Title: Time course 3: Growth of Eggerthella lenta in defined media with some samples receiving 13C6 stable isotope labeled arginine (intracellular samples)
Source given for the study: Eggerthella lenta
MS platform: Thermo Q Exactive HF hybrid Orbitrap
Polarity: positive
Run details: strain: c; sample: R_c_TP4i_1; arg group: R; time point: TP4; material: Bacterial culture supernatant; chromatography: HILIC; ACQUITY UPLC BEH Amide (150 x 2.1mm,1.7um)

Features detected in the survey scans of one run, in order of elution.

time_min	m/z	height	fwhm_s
1.61	326.1812	1.1e5	4
1.61	135.0805	1.0e5	11
1.61	107.0857	9.5e4	3
1.61	117.1023	8.6e4	77
1.61	143.1262	8.0e4	6
1.61	98.0137	4.3e4	7
1.62	215.1047	1.1e5	10
1.62	99.9692	9.8e4	4
1.62	198.1598	4.9e4	7
1.62	89.0710	4.1e4	3
1.62	200.0742	4.0e4	2
1.62	291.1998	5.4e4	2
1.63	226.0124	1.3e5	45
1.63	74.0849	1.0e5	28
1.64	212.1494	3.7e5	7
1.64	197.1676	1.1e5	10
1.64	331.9162	8.1e4	14
1.64	388.3425	7.8e4	6
1.64	183.0323	7.4e4	6
1.64	183.0010	7.3e4	11
1.64	177.1123	7.3e4	6
1.64	194.1181	5.8e4	16
1.64	137.9986	4.9e4	7
1.64	218.0911	4.4e4	10
1.64	145.0152	4.1e4	6
1.65	302.2693	4.1e5	27
1.65	141.9524	3.4e5	14
1.65	144.9757	1.6e5	18
1.65	370.2072	1.1e5	3
1.65	141.9696	9.2e4	13
1.65	184.1812	9.1e4	34
1.65	127.1231	4.7e4	5
1.66	182.9760	2.9e5	17
1.66	89.0598	2.6e5	7
1.66	96.9610	1.8e5	44
1.66	133.0861	1.5e5	7
1.66	182.9392	9.2e4	21
1.66	324.2019	7.9e4	3
1.66	112.1122	7.1e4	32
1.66	146.9736	7.0e4	4
1.66	194.1735	6.1e4	6
1.66	84.0445	4.7e4	9
1.67	196.1553	3.9e5	6
1.67	214.0703	3.2e5	3
1.67	182.9949	2.5e5	31
1.67	141.9673	1.6e5	30
1.67	183.9849	1.2e5	3
1.67	182.9978	1.2e5	28
1.67	99.0138	1.1e5	12
1.67	201.1596	9.9e4	12
1.67	140.9668	9.7e4	5
1.67	141.9910	9.0e4	6
1.67	196.1836	8.8e4	4
1.67	333.3195	8.0e4	20
1.67	144.9914	6.9e4	3
1.67	221.9938	6.6e4	29
1.67	177.9801	5.4e4	28
1.67	73.0649	5.4e4	6
1.67	208.1699	5.3e4	9
1.67	181.0148	5.2e4	5
1.67	114.9352	5.1e4	5
1.67	241.1529	3.9e4	6
1.68	141.9529	3.2e5	19
1.68	182.9777	2.5e5	8
1.68	77.9989	8.4e4	10
1.68	258.8860	5.8e4	23
1.68	394.7936	4.9e4	8
1.68	143.0898	4.8e4	6
1.68	156.1497	4.8e4	41
1.69	139.9925	4.7e4	13
1.71	187.9811	7.7e4	11
1.71	91.0543	7.5e4	36
1.71	316.7972	7.4e4	10
1.71	277.8604	6.2e4	5
1.71	181.1389	4.7e4	21
1.72	214.0307	3.2e5	10
1.72	214.0673	2.8e5	3
1.72	196.1801	2.5e5	34
1.72	214.1156	2.3e5	3
1.72	341.9242	2.1e5	45
1.72	335.2544	2.0e5	4
1.72	144.9889	1.5e5	53
1.72	200.9723	1.5e5	62
1.72	241.2280	8.4e4	7
1.72	196.1485	6.5e4	3
1.72	76.0394	6.3e4	35
1.72	190.1231	6.2e4	27
1.72	214.1369	5.2e4	6
1.72	161.9735	4.5e4	3
1.72	367.1963	4.0e4	2
1.72	119.0713	4.0e4	6
1.72	141.1024	3.7e4	5
1.73	284.3315	1.5e5	2
1.73	214.1190	1.1e5	22
1.73	197.1678	9.4e4	9
1.73	110.0601	5.5e4	10
1.73	153.1024	4.4e4	8
1.74	99.0554	6.3e4	14
1.74	119.9753	4.8e4	13
1.75	128.1071	2.9e5	4
1.75	159.1129	2.1e5	26
1.75	219.1706	1.8e5	3
1.75	269.0582	1.2e5	3
1.75	110.0965	1.1e5	3
1.75	140.9668	8.6e4	23
1.75	472.2755	4.5e4	7
1.76	158.1654	4.1e5	31
1.76	328.2333	3.4e5	6
1.76	182.9761	2.8e5	16
1.76	323.1705	1.5e5	9
1.76	75.0492	1.0e5	6
1.76	93.0449	8.5e4	3
1.76	75.0505	8.2e4	10
1.76	111.0806	7.3e4	2
1.76	99.0917	5.5e4	37
1.76	198.1740	5.5e4	3
1.76	187.0168	5.0e4	12
1.76	197.9800	4.6e4	5
1.77	99.9692	9.8e4	4
1.77	214.2113	5.0e4	5
1.77	143.1261	3.9e4	10
1.78	651.6809	4.6e4	6
1.78	105.0699	4.0e4	9
1.79	368.2283	1.1e5	9
1.79	183.0034	5.9e4	8
1.79	89.1074	5.5e4	13
1.79	168.9198	4.2e4	11
1.80	143.9811	1.3e5	43
1.80	321.2387	1.2e5	9
1.80	196.1560	1.2e5	7
1.80	99.9691	8.7e4	4
1.80	198.1949	7.8e4	5
1.80	230.1389	6.8e4	4
1.80	312.1655	5.5e4	8
1.80	241.2280	5.4e4	9
1.80	176.1438	5.3e4	8
1.80	98.0137	4.6e4	10
1.80	181.0150	4.5e4	5
1.80	161.9735	4.5e4	7
1.80	154.1227	4.5e4	4
1.80	127.0868	4.4e4	11
1.80	199.0009	3.8e4	4
1.81	146.9736	6.5e4	11
1.82	327.2017	1.8e5	7
1.82	384.2230	1.8e5	16
1.82	354.9323	1.4e5	59
1.82	141.9995	5.9e4	39
1.82	77.9988	5.2e4	5
1.82	170.1290	5.2e4	8
1.82	167.0897	4.4e4	8
1.82	200.2369	3.8e4	5
1.83	279.1438	1.7e5	9
1.83	428.2493	1.0e5	17
1.83	324.2020	9.1e4	14
1.83	214.1259	6.8e4	5
1.83	183.0007	5.9e4	3
1.83	90.5071	5.5e4	14
1.83	367.1965	4.7e4	4
1.83	536.7276	4.0e4	6
1.83	198.1600	3.7e4	6
1.83	268.1394	3.7e4	4
1.84	232.1542	2.0e5	4
1.84	356.1918	6.1e4	4
1.84	200.0742	4.8e4	5
1.84	143.1181	4.1e4	9
1.85	214.0671	1.6e5	8
1.85	217.0979	6.4e4	11
1.86	183.9850	1.4e5	5
1.86	215.1052	1.1e5	8
1.87	276.1810	3.3e5	10
1.87	214.1157	8.5e4	4
1.87	99.0554	5.2e4	13
1.87	125.0905	4.4e4	3
1.87	218.0912	4.1e4	5
1.88	214.9769	8.9e4	10
1.88	298.1863	6.4e4	18
1.88	99.9690	6.3e4	5
1.88	219.0482	3.6e4	3
1.89	214.0335	2.8e5	10
1.89	258.2794	2.7e5	3
1.89	144.9757	1.3e5	11
1.89	329.3165	1.1e5	22
1.89	141.9281	9.9e4	27
1.89	182.9701	9.4e4	4
1.89	99.0137	8.9e4	5
1.89	196.1529	8.4e4	11
1.89	141.9697	8.1e4	27
1.89	252.1443	7.6e4	8
1.89	97.9652	7.2e4	19
1.89	214.1328	6.8e4	9
1.89	141.9727	5.8e4	6
1.89	142.9858	4.0e4	4
1.90	235.1182	1.2e5	7
1.90	280.1758	1.1e5	7
1.90	214.0569	8.7e4	9
1.90	182.9402	8.6e4	13
1.90	400.2178	5.0e4	5
1.90	337.1214	4.3e4	5
1.91	89.1074	5.1e4	7
1.91	355.8768	4.8e4	6
